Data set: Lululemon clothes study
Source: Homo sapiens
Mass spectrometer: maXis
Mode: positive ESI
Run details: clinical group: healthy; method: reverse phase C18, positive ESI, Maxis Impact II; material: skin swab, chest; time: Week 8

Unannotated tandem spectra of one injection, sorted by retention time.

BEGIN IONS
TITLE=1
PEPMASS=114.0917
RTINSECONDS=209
114.068 15
114.091 100
114.133 12
END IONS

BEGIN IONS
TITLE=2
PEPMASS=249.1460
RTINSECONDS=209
115.108 4
121.065 4
123.078 4
125.108 5
139.074 2
167.102 4
175.099 3
179.068 5
183.037 5
204.021 4
207.064 6
221.089 6
231.172 5
232.148 4
233.132 4
233.159 6
243.125 3
249.145 100
END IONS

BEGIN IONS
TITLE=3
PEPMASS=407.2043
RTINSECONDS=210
86.093 22
101.063 25
125.091 22
183.077 23
183.103 26
187.019 20
191.110 25
193.089 20
194.108 21
207.098 21
209.112 23
209.158 35
215.154 24
223.098 20
237.112 40
237.163 22
251.124 36
278.140 22
280.196 25
283.077 21
295.052 20
309.209 23
319.106 21
324.084 26
405.070 22
405.202 42
405.238 22
407.206 100
END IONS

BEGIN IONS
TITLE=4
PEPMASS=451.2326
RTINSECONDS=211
117.038 33
117.054 30
167.105 31
177.128 37
180.149 32
196.056 30
202.111 32
207.104 31
225.042 33
237.064 44
237.110 100
251.086 33
255.116 30
257.152 30
281.132 37
298.166 32
301.141 41
315.201 30
334.128 31
334.244 30
389.239 34
413.238 39
417.130 33
429.426 47
431.223 33
431.264 42
449.159 36
449.255 70
END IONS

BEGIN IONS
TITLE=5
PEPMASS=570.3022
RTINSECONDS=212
159.111 20
160.139 28
161.079 19
184.073 100
191.046 18
194.053 19
197.114 20
200.122 28
211.098 21
216.137 21
219.098 19
249.133 19
287.054 19
297.142 23
321.169 25
333.131 19
352.218 20
395.072 19
435.277 18
450.675 19
505.295 18
508.204 28
541.149 22
541.649 18
551.330 25
567.316 47
568.275 24
570.304 59
END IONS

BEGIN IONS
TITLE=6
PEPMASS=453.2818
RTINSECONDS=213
95.086 16
97.065 13
105.064 12
139.042 15
147.077 12
166.087 12
166.130 13
183.115 12
197.077 13
208.065 12
209.111 13
214.106 13
216.102 13
235.097 13
237.106 15
237.135 12
265.065 12
266.133 12
317.088 14
319.248 12
332.172 13
335.154 20
391.206 13
401.225 12
435.249 13
450.329 12
451.272 49
453.282 100
END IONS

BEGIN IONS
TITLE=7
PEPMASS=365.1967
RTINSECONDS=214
109.102 17
113.061 18
121.100 21
127.037 21
141.044 21
145.100 19
155.085 21
177.160 20
183.107 18
195.106 19
205.043 20
225.111 19
233.113 20
244.017 18
247.091 25
251.126 20
254.143 17
265.097 24
293.136 18
293.170 18
301.176 18
303.312 20
306.159 22
307.149 19
317.060 19
363.174 40
363.213 19
365.192 100
END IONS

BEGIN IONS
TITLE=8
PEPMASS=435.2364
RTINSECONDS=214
93.070 70
95.084 38
139.077 36
141.096 38
143.092 39
193.086 79
195.097 37
208.074 43
211.133 44
213.099 41
221.030 36
227.123 45
245.137 41
272.072 34
281.100 41
284.183 37
287.139 44
297.152 52
309.191 33
319.102 44
347.149 36
349.156 37
361.112 41
388.171 49
400.238 34
419.207 33
433.238 51
435.231 100
END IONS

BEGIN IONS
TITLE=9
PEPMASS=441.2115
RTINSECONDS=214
123.043 23
133.085 23
147.079 22
166.094 22
170.023 24
191.107 26
195.100 23
197.078 66
210.064 22
213.082 22
225.082 22
231.139 33
243.041 22
246.162 25
288.067 28
294.105 26
325.214 25
327.121 23
343.124 23
382.144 24
389.192 22
396.169 25
404.280 29
407.285 27
423.184 23
431.735 25
439.257 37
441.209 100
END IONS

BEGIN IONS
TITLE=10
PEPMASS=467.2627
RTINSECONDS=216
110.070 17
125.099 17
129.065 17
156.073 16
165.094 20
167.063 17
196.055 18
207.044 22
207.135 15
217.156 16
221.086 17
226.124 15
241.042 16
246.140 19
249.076 20
252.121 16
254.139 17
261.153 22
263.064 17
267.156 24
296.192 16
297.131 18
309.164 32
339.177 17
393.189 16
429.206 16
465.250 65
467.258 100
END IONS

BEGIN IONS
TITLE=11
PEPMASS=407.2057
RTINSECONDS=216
118.085 17
143.068 17
175.080 16
176.106 16
181.045 18
193.124 20
197.130 18
203.134 17
229.111 15
243.129 15
249.126 17
253.109 18
265.149 16
266.057 17
289.156 15
290.105 19
293.176 17
294.122 16
295.174 20
301.113 21
309.177 16
322.176 15
326.121 17
373.178 23
391.196 21
391.260 16
405.207 24
407.207 100
END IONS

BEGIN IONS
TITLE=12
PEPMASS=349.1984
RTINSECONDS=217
89.084 24
91.054 17
106.083 16
107.088 19
113.057 17
141.089 16
143.073 19
168.094 22
177.075 16
181.088 19
189.108 16
194.114 16
201.092 15
217.068 21
218.108 16
223.146 16
227.099 16
251.136 20
262.142 16
293.170 15
295.157 16
295.195 18
311.158 16
313.162 31
323.113 19
329.115 16
331.175 26
349.199 100
END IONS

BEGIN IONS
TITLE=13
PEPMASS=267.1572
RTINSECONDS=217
123.109 21
133.085 15
136.037 21
142.120 20
143.076 19
149.100 23
151.152 25
160.115 16
167.102 21
173.057 18
177.146 21
183.163 18
187.122 19
189.130 23
193.075 17
203.102 16
207.195 26
208.128 23
220.133 20
232.150 24
233.116 24
233.168 23
234.843 19
245.079 20
250.139 20
251.171 21
264.961 18
267.154 100
END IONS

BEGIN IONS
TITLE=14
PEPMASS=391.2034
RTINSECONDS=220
95.086 19
129.054 17
141.053 15
156.079 19
163.109 15
168.087 15
175.064 14
181.062 14
181.094 15
187.147 14
189.111 31
191.077 16
207.073 16
214.066 15
226.811 14
240.131 14
245.127 15
246.113 14
291.104 15
321.103 18
330.217 14
367.120 16
371.210 15
372.274 18
373.197 31
381.650 15
389.197 19
391.208 100
END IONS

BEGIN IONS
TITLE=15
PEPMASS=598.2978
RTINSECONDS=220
109.097 6
159.059 6
163.110 7
176.091 6
184.074 100
184.119 6
185.076 8
275.162 6
284.083 6
287.133 6
317.110 7
339.126 6
352.218 6
367.212 6
373.171 6
379.261 6
405.234 6
405.683 8
408.657 6
414.174 6
538.271 7
553.322 9
595.250 7
595.325 11
595.338 14
596.291 8
596.352 11
598.302 66
END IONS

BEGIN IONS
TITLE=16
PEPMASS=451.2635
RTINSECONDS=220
99.041 18
181.059 19
183.050 15
228.133 14
240.135 17
241.102 15
249.155 22
255.077 15
267.154 14
278.166 22
280.226 14
284.805 14
295.163 15
317.128 17
356.183 15
375.100 15
375.158 15
410.204 17
413.168 14
415.248 21
433.256 24
435.266 14
436.274 18
448.298 18
449.214 15
449.248 21
449.737 15
451.268 100
END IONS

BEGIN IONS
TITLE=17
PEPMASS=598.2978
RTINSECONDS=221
81.071 19
95.049 15
167.071 21
184.074 100
184.113 14
196.089 17
199.146 18
207.035 15
227.123 13
231.132 20
263.131 16
299.030 15
307.150 13
344.989 15
365.188 15
399.203 13
417.157 16
424.250 14
432.750 18
456.133 15
461.281 15
498.202 21
531.367 14
540.074 14
553.181 20
559.174 14
575.806 14
595.338 31
END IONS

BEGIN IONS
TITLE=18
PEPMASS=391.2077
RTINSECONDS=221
126.094 21
127.076 24
134.063 27
137.061 19
146.100 22
153.088 19
175.051 29
181.054 37
189.122 20
191.097 18
192.072 20
195.097 30
204.092 21
205.070 24
205.090 22
221.113 18
231.125 26
245.139 55
277.169 25
283.097 24
294.085 21
337.653 21
341.201 21
357.195 19
372.197 19
373.131 25
389.248 39
391.213 100
END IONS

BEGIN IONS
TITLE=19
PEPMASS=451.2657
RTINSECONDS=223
140.008 17
151.079 13
163.077 26
167.107 12
177.110 17
182.095 12
183.096 12
189.089 13
221.157 13
223.104 13
233.080 12
243.159 13
251.125 16
273.104 15
275.198 13
289.113 13
289.174 13
333.203 20
343.139 15
363.102 21
367.212 15
383.138 14
393.224 13
396.284 13
418.131 15
434.253 14
449.250 37
451.270 100
END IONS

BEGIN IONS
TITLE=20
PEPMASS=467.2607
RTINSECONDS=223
85.063 20
121.100 23
147.115 22
167.107 22
192.008 28
194.097 18
208.060 20
208.137 18
217.141 17
245.140 17
250.165 17
305.156 18
309.083 19
325.189 19
326.077 18
328.217 19
342.121 17
349.197 18
359.170 19
360.201 18
388.654 19
409.224 30
425.292 20
439.237 22
449.249 27
449.315 20
465.240 42
467.261 100
END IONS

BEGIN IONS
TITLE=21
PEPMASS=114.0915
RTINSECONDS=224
103.983 8
114.091 100
END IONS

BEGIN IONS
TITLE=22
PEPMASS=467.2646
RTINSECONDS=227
113.065 44
137.059 48
151.071 62
151.115 44
207.070 44
211.179 46
226.113 52
234.115 44
245.132 49
257.095 48
265.139 44
279.120 54
281.100 51
309.170 44
320.138 60
321.083 46
337.101 44
340.175 48
345.211 44
349.167 64
355.195 52
393.154 44
421.187 44
431.223 52
448.244 46
464.196 46
465.206 79
465.248 100
END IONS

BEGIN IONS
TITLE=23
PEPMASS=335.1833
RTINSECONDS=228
105.066 13
113.067 14
125.016 10
133.062 15
145.088 11
149.076 14
167.066 12
171.084 14
177.025 16
189.045 10
206.194 15
227.024 12
229.159 12
232.111 12
241.086 12
243.168 15
249.114 14
257.131 19
283.163 11
289.018 15
294.204 14
298.169 15
300.174 15
301.141 14
315.172 11
317.244 11
326.174 13
335.181 100
END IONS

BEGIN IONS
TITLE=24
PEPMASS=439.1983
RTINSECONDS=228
125.061 40
137.040 33
137.094 33
149.095 56
155.070 39
177.105 43
178.083 33
187.089 36
192.088 40
194.117 40
209.074 79
210.087 39
237.163 35
249.098 60
265.108 62
275.033 35
301.189 43
332.172 38
390.198 37
391.183 35
412.716 35
419.230 36
421.174 38
422.098 69
422.265 35
425.111 56
437.215 48
437.255 100
END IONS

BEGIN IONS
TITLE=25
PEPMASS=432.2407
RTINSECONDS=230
95.063 34
109.065 33
130.095 33
132.097 46
147.110 29
151.084 31
177.083 28
183.108 32
192.083 34
211.098 37
213.116 42
217.086 28
225.143 32
228.199 31
233.078 61
241.101 32
243.091 29
255.096 30
273.163 39
281.063 37
281.136 33
288.165 30
304.127 35
315.091 34
323.199 33
397.287 39
416.244 29
432.241 100
END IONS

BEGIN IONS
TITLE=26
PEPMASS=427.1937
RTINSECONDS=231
125.097 8
138.040 9
153.096 9
163.031 8
171.105 11
180.093 7
194.089 8
219.098 9
221.012 7
229.162 8
239.076 8
247.075 9
253.096 7
265.195 7
267.111 8
277.094 7
280.126 8
305.079 7
331.145 7
348.233 7
361.101 8
377.112 7
407.196 9
411.228 7
417.480 11
425.235 13
425.265 14
427.194 100
END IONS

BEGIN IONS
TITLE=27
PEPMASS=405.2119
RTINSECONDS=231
111.081 35
143.072 63
155.073 31
161.082 30
187.087 35
189.112 51
199.075 29
199.095 54
213.109 42
217.103 95
226.146 28
227.128 91
228.128 53
231.124 70
245.138 92
246.149 31
249.111 31
265.182 35
277.061 34
289.170 31
301.107 32
307.184 30
327.185 42
369.187 38
374.151 35
387.145 40
387.200 100
403.193 33
END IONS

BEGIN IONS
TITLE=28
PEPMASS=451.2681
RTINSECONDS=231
109.107 23
120.081 33
125.099 42
136.081 23
155.107 22
175.114 23
189.113 44
192.099 23
195.164 26
226.745 23
229.108 23
231.136 23
243.053 26
245.139 71
249.141 31
251.164 59
257.072 23
275.150 34
293.221 25
335.180 37
398.157 26
413.226 32
414.228 30
415.247 31
419.260 23
432.226 35
449.244 43
451.266 100
END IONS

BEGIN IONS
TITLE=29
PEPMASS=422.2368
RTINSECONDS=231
91.054 32
95.086 33
149.056 32
158.098 33
183.100 31
196.092 31
209.077 57
211.139 32
217.110 42
218.105 33
223.095 30
227.030 31
227.128 33
231.120 31
235.131 45
243.159 42
245.138 42
267.154 31
268.131 33
283.157 33
309.170 32
327.117 36
330.204 32
351.217 38
363.223 33
385.214 100
387.201 61
403.268 32
END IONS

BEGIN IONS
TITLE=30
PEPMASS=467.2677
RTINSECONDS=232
125.096 29
139.051 61
141.084 29
147.115 30
167.071 44
171.100 29
175.072 38
179.116 34
183.919 36
209.082 31
209.115 28
211.075 28
215.159 30
251.110 30
251.166 55
262.147 28
268.160 52
273.189 30
296.150 30
311.158 31
346.073 29
352.258 29
367.218 29
377.146 31
389.211 36
441.045 30
465.243 73
467.265 100
END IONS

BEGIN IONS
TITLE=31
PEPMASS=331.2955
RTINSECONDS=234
113.059 21
120.100 20
137.058 27
139.083 23
147.115 22
149.059 25
149.103 25
158.101 23
166.133 26
167.076 23
177.088 22
181.123 25
182.125 33
188.145 23
204.146 21
207.141 21
212.200 100
229.072 23
240.091 22
251.164 34
265.970 23
266.165 22
271.068 26
285.139 35
295.191 28
316.036 22
323.092 21
331.295 48
END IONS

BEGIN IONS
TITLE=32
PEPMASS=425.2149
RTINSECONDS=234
123.043 16
141.091 11
144.107 13
159.076 11
165.096 9
165.128 11
183.066 11
185.049 11
197.111 12
200.100 11
215.133 10
219.110 10
227.132 11
234.115 13
239.145 10
247.172 11
279.180 10
309.160 11
320.160 11
323.192 12
351.210 25
351.233 10
365.228 11
373.220 10
391.222 11
408.245 17
423.211 26
425.216 100
END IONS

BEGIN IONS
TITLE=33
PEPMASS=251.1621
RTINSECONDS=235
93.072 21
105.068 13
109.070 12
120.087 12
121.039 12
121.058 9
127.109 16
157.073 13
159.116 14
169.123 13
170.138 13
175.078 11
176.149 9
187.149 12
193.161 14
195.067 8
195.105 13
199.113 11
206.068 8
207.136 15
207.185 15
211.148 10
212.159 12
215.148 8
233.155 23
234.185 9
235.146 15
251.161 100
END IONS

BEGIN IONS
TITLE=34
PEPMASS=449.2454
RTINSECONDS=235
158.116 17
165.090 16
184.130 18
202.091 19
213.114 17
217.140 15
225.111 22
235.082 16
235.110 15
243.038 16
245.139 39
249.153 15
251.165 16
277.154 18
286.168 20
291.145 15
291.189 20
298.136 17
337.101 20
378.742 17
394.222 17
411.243 17
412.248 16
417.250 22
432.262 19
433.258 24
447.242 32
449.251 100
END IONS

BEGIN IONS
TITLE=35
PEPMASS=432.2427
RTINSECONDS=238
109.101 54
120.057 40
122.110 37
143.105 36
156.086 34
159.089 37
165.095 36
171.118 35
173.116 58
181.123 38
183.118 34
215.183 36
227.125 48
242.120 40
245.144 38
249.089 36
279.207 45
283.033 36
293.199 40
311.223 100
321.169 40
335.195 35
343.138 36
348.115 40
395.297 35
414.238 37
415.216 35
426.110 37
END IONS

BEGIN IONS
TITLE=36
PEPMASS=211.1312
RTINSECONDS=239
93.070 20
105.033 20
137.094 18
139.057 20
149.060 28
151.108 20
167.066 17
167.102 15
170.955 19
175.140 20
176.154 20
177.083 17
182.106 15
193.006 9
193.086 22
193.124 22
211.129 100
END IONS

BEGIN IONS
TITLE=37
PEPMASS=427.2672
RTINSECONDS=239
83.051 14
85.069 17
94.069 14
99.045 11
113.074 14
123.116 13
139.079 13
165.052 12
183.107 12
187.152 15
191.126 12
207.167 14
209.115 14
229.136 12
235.134 14
240.141 14
257.137 12
260.115 13
261.112 16
269.134 16
284.137 12
297.149 13
383.025 12
384.277 12
409.233 12
415.712 14
425.222 24
427.271 100
END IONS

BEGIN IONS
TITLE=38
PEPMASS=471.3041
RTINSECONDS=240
107.088 8
125.098 8
131.071 9
145.084 8
162.077 8
181.083 10
185.090 8
189.078 9
202.105 18
205.191 8
207.130 8
227.132 8
229.075 10
235.103 9
248.103 8
261.116 8
295.187 8
325.222 12
331.188 12
349.205 10
371.222 30
398.217 9
425.317 9
453.258 13
469.142 8
469.176 9
469.275 18
471.305 100
END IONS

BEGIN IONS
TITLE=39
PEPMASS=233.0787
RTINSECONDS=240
147.077 23
163.090 26
163.110 27
187.071 20
198.927 15
215.110 25
216.107 32
217.148 18
221.072 17
233.076 100
END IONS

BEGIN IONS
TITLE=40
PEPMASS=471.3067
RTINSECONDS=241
136.063 23
143.083 26
159.119 32
167.105 22
185.118 23
195.140 24
215.128 27
233.078 23
237.154 39
240.178 24
261.109 100
283.157 26
285.142 32
297.098 26
341.165 29
345.160 29
354.149 26
355.203 25
366.248 28
406.153 36
416.200 28
442.214 27
451.306 23
454.332 26
455.230 32
468.265 31
469.244 51
469.660 26
END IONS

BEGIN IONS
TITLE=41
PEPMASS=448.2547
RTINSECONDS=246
98.061 43
99.041 49
101.061 46
105.072 46
121.100 50
143.109 49
165.092 46
167.071 65
177.091 69
183.104 49
189.160 43
197.047 43
205.160 44
209.049 46
227.128 100
233.186 47
243.162 67
245.154 54
261.104 47
293.227 51
309.170 44
335.185 100
367.173 46
393.220 56
417.325 49
431.231 49
433.261 49
434.263 47
END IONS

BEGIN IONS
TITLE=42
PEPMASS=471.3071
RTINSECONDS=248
102.092 34
131.087 12
163.075 11
181.049 11
184.167 13
247.213 15
261.081 13
265.147 12
280.160 12
283.114 15
293.169 15
305.156 12
325.136 13
343.117 13
366.145 12
371.054 13
382.122 15
412.341 13
415.213 11
432.983 12
435.211 14
435.262 15
435.302 12
456.257 16
460.196 11
468.278 16
469.214 12
471.305 100
END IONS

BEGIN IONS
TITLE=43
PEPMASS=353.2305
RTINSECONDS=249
117.067 5
159.076 5
165.090 4
177.123 6
189.119 5
194.111 4
203.066 4
204.089 5
224.072 5
233.102 7
233.147 5
235.137 4
237.145 4
239.145 6
249.058 4
261.163 5
272.102 4
291.154 4
301.183 5
307.150 4
308.198 4
320.192 6
333.262 7
335.126 5
351.122 5
351.162 7
351.219 22
353.230 100
END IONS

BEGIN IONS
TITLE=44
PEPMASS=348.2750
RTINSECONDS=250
84.042 43
95.084 66
99.047 42
115.076 43
119.103 46
123.047 46
125.082 40
139.114 46
149.139 46
155.103 63
161.097 46
173.120 97
174.122 42
189.108 85
191.044 42
193.119 48
195.138 72
208.143 40
212.199 43
213.147 57
247.086 42
258.182 45
265.224 42
267.118 45
287.146 55
295.224 100
331.124 43
344.132 42
END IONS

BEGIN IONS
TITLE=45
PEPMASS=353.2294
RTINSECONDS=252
83.088 17
91.054 16
99.081 18
149.095 20
160.092 26
160.117 18
173.159 14
175.085 17
189.106 16
191.104 16
199.112 14
211.089 17
239.034 20
245.119 18
255.103 14
280.112 19
283.127 16
289.153 15
295.233 15
315.127 18
317.170 17
321.240 16
334.266 16
335.158 14
336.191 15
351.164 19
351.212 30
353.227 100
END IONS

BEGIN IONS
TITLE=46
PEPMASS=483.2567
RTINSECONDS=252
99.046 69
118.088 54
125.101 73
137.064 51
137.096 49
147.048 56
147.115 49
161.130 56
176.032 51
191.085 54
195.106 61
204.157 56
217.227 81
223.101 54
239.160 53
253.119 54
265.091 59
266.162 56
267.137 53
279.153 75
311.120 100
323.238 56
360.234 61
369.210 58
445.162 51
481.238 85
481.256 66
481.273 71
END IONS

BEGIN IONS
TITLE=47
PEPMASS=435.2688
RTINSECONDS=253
85.069 19
143.092 19
167.112 16
177.117 16
178.089 20
183.134 16
191.104 18
191.134 20
193.086 17
202.106 18
203.128 16
204.108 16
210.072 16
243.159 17
250.757 16
260.105 19
270.209 19
294.170 19
324.197 21
326.163 19
327.700 17
345.074 20
391.194 17
411.140 22
415.154 19
423.769 20
433.255 38
435.266 100
END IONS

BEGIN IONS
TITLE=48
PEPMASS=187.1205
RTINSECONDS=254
151.150 15
171.092 18
187.121 100
END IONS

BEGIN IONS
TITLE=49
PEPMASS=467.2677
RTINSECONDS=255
97.065 29
110.070 30
121.040 39
126.070 30
135.082 33
155.078 29
159.101 24
201.104 26
201.166 23
203.114 25
223.063 28
224.057 23
225.114 32
227.135 23
249.116 25
261.144 27
283.147 25
301.172 29
319.234 33
321.215 29
331.149 28
349.162 28
356.187 35
380.274 25
393.225 24
407.667 28
465.224 59
467.266 100
END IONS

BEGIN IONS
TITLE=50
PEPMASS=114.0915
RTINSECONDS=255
114.091 100
114.235 12
END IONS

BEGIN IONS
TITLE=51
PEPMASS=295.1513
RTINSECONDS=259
107.087 16
111.081 17
123.080 17
124.856 14
133.060 12
156.076 14
169.119 19
183.102 10
202.088 21
203.140 18
205.075 11
210.026 10
228.118 18
235.122 11
238.149 9
240.277 10
247.132 18
249.177 13
249.281 12
250.128 19
253.129 15
261.098 16
275.093 12
289.140 11
293.133 16
293.170 16
295.152 100
END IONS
